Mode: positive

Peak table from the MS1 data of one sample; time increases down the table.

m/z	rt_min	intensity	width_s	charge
488.256	8.93	3.6e1	5	-
790.382	8.94	1.4e2	5	-
121.064	8.95	1.2e2	15	-
466.213	8.95	8.8e1	4	1
409.159	8.95	7.6e1	10	1
475.246	8.95	4.3e1	7	-
288.289	8.97	3.5e1	8	-
102.012	9.01	4.7e1	10	-
369.168	9.01	4.1e1	13	-
487.093	9.05	3.1e1	3	-
474.244	9.08	8.2e1	17	-
389.180	9.12	6.0e1	11	-
281.100	9.15	3.6e1	4	-
433.240	9.15	3.3e1	6	-
169.977	9.16	3.4e1	3	-
409.159	9.17	5.4e1	12	-
288.287	9.21	9.7e1	28	-
154.988	9.23	4.6e1	12	-
466.214	9.23	3.9e1	12	1
409.152	9.28	4.3e1	4	-
409.158	9.35	4.4e1	8	-
389.180	9.36	4.0e1	7	-
153.950	9.36	3.2e1	3	-
474.238	9.39	5.8e1	10	-
474.245	9.39	5.9e1	5	-
102.014	9.39	3.4e1	5	-
151.951	9.45	3.5e1	24	-
156.970	9.45	3.1e1	4	-
111.982	9.49	4.6e1	16	-
242.283	9.50	5.1e1	10	-
102.013	9.50	3.4e1	11	-
182.972	9.59	4.2e1	5	-
186.956	9.64	9.0e1	35	-
111.982	9.64	4.1e1	18	-
154.990	9.69	4.1e1	22	-
171.991	9.69	3.2e1	21	-
121.958	9.71	3.1e1	19	-
102.012	9.72	3.5e1	18	-
110.017	9.73	5.6e1	218	-
151.951	9.76	4.4e1	4	-
115.965	9.77	3.4e1	18	-
139.986	9.78	3.2e1	19	-
242.282	9.83	4.2e1	4	-
186.956	9.84	7.8e1	67	-
151.948	9.87	3.3e1	10	-
154.989	9.91	4.2e1	7	-
102.016	9.93	4.5e1	4	-
171.990	9.94	3.2e1	8	-
135.117	10.00	3.5e1	6	-
154.986	10.01	4.4e1	13	-
191.178	10.01	3.9e1	12	-
346.289	10.03	6.6e1	14	-
151.949	10.03	4.8e1	12	-
121.958	10.03	3.2e1	17	-
135.116	10.05	3.7e1	20	-
102.010	10.05	3.2e1	5	-
141.958	10.05	6.3e1	23	-
154.991	10.05	3.6e1	7	-
153.951	10.06	3.8e1	22	-
191.176	10.07	3.9e1	5	-
186.958	10.10	6.9e1	5	-
184.984	10.17	3.4e1	6	-
346.295	10.19	4.9e1	8	-
186.953	10.21	6.0e1	5	-
111.984	10.23	4.0e1	43	-
154.989	10.24	3.6e1	5	-
346.290	10.25	4.6e1	18	-
121.957	10.27	3.1e1	3	-
130.965	10.28	6.6e1	41	-
153.952	10.34	3.8e1	12	-
139.988	10.36	4.4e1	24	-
346.296	10.38	3.7e1	7	1
141.960	10.38	6.6e1	24	-
169.977	10.43	3.1e1	16	-
354.285	10.45	5.9e1	10	-
354.278	10.46	4.7e1	4	-
154.989	10.47	3.5e1	8	-
115.964	10.47	3.3e1	17	-
151.952	10.50	4.2e1	8	-
184.984	10.54	3.6e1	11	-
368.300	10.54	3.1e1	5	-
151.949	10.61	4.8e1	7	-
139.987	10.64	4.2e1	17	-
184.988	10.65	3.3e1	7	-
130.006	10.71	6.3e1	8	-
354.279	10.78	5.9e1	9	-
153.950	10.82	3.7e1	10	-
130.007	10.83	6.9e1	112	-
368.298	10.83	3.9e1	8	-
151.951	10.85	5.4e1	13	1
139.990	10.86	4.4e1	9	-
154.988	10.93	4.6e1	26	-
186.955	10.95	6.6e1	6	-
141.959	10.96	5.9e1	16	-
200.198	10.98	3.9e1	10	-
153.949	10.98	3.7e1	3	-
153.953	11.05	3.8e1	7	-
184.982	11.06	4.3e1	8	-
200.201	11.07	3.1e1	5	-
121.957	11.12	3.2e1	15	-
154.986	11.12	3.2e1	5	-
130.965	11.17	6.0e1	56	-
154.990	11.28	3.7e1	5	-
154.987	11.34	3.5e1	3	-
141.957	11.35	4.3e1	4	-
200.199	11.35	3.7e1	23	-
104.505	11.36	3.4e1	96	-
153.951	11.39	3.6e1	19	-
128.952	11.41	4.8e1	7	-
115.965	11.44	3.7e1	31	-
141.956	11.53	5.4e1	7	-
153.949	11.53	4.3e1	5	-
100.508	11.59	4.4e1	57	-
186.956	11.60	5.3e1	6	-
128.954	11.60	3.6e1	6	-
141.960	11.64	5.2e1	8	-
154.992	11.64	3.2e1	6	-
186.955	11.70	5.5e1	3	-
184.985	11.71	4.2e1	30	-
139.987	11.72	6.0e1	72	-
153.952	11.73	4.1e1	11	-
182.956	11.73	3.5e1	3	-
440.358	11.76	7.2e1	4	-
423.333	11.76	3.2e1	5	-
154.985	11.78	3.3e1	2	-
141.960	11.79	6.4e1	20	-
396.325	11.80	4.0e1	7	-
100.506	11.81	3.3e1	4	-
130.966	11.82	4.3e1	28	-
335.276	11.83	5.9e1	3	-
128.951	11.83	4.2e1	38	-
366.320	11.83	4.0e1	9	-
485.380	11.86	3.8e1	7	-
440.355	11.86	7.9e1	5	-
186.958	11.86	6.2e1	5	-
410.344	11.91	5.3e1	12	-
616.465	11.95	5.4e1	7	-
100.509	11.95	4.2e1	6	-
130.961	11.95	3.8e1	6	-
182.955	11.96	3.3e1	5	-
572.427	11.97	6.1e1	10	-
149.952	11.97	9.0e1	162	-
441.354	11.97	3.4e1	9	-
423.332	11.97	3.3e1	9	-
445.313	11.97	3.2e1	4	-
379.302	11.99	5.9e1	9	-
186.956	11.99	5.7e1	7	-
154.986	12.01	3.8e1	6	-
335.276	12.02	6.0e1	8	-
101.070	12.02	3.6e1	42	-
454.370	12.04	5.4e1	18	-
401.279	12.05	3.9e1	4	-
401.284	12.06	4.2e1	16	-
616.454	12.07	4.9e1	16	-
121.959	12.07	3.4e1	40	-
572.434	12.09	8.5e1	14	-
542.420	12.10	4.7e1	14	-
380.325	12.10	3.5e1	5	-
441.354	12.11	3.5e1	6	-
467.359	12.13	3.2e1	10	-
380.319	12.15	4.3e1	5	-
616.453	12.16	5.1e1	6	-
143.955	12.16	3.3e1	4	-
366.317	12.17	4.7e1	19	-
423.326	12.19	4.9e1	13	-
140.992	12.19	3.2e1	6	-
349.292	12.20	3.5e1	4	-
335.274	12.21	7.4e1	17	-
572.437	12.22	8.6e1	9	-
424.354	12.22	3.8e1	18	-
115.964	12.22	3.6e1	59	-
572.427	12.23	8.4e1	10	-
542.420	12.23	4.9e1	6	-
528.405	12.24	1.4e2	36	1
186.962	12.24	5.9e1	4	-
401.284	12.24	4.8e1	12	-
484.380	12.25	1.6e2	32	1
410.342	12.25	7.4e1	26	-
423.334	12.26	4.5e1	2	-
184.983	12.27	5.9e1	51	-
440.354	12.28	1.4e2	26	1
454.368	12.28	8.4e1	14	1
401.277	12.28	5.4e1	4	-
357.260	12.28	3.2e1	8	-
379.300	12.29	6.9e1	13	-
335.279	12.31	7.4e1	14	-
445.311	12.31	3.8e1	24	-
379.299	12.32	5.9e1	6	-
182.961	12.33	4.7e1	3	-
143.964	12.33	3.2e1	5	-
184.986	12.34	5.2e1	5	-
277.176	12.34	3.8e1	12	-
153.951	12.35	4.7e1	50	-
111.519	12.35	4.2e1	54	-
366.313	12.36	4.3e1	5	-
130.964	12.38	3.4e1	17	-
572.432	12.39	4.1e1	9	-
379.305	12.40	3.5e1	4	-
143.958	12.40	3.4e1	8	-
182.956	12.45	4.3e1	6	-
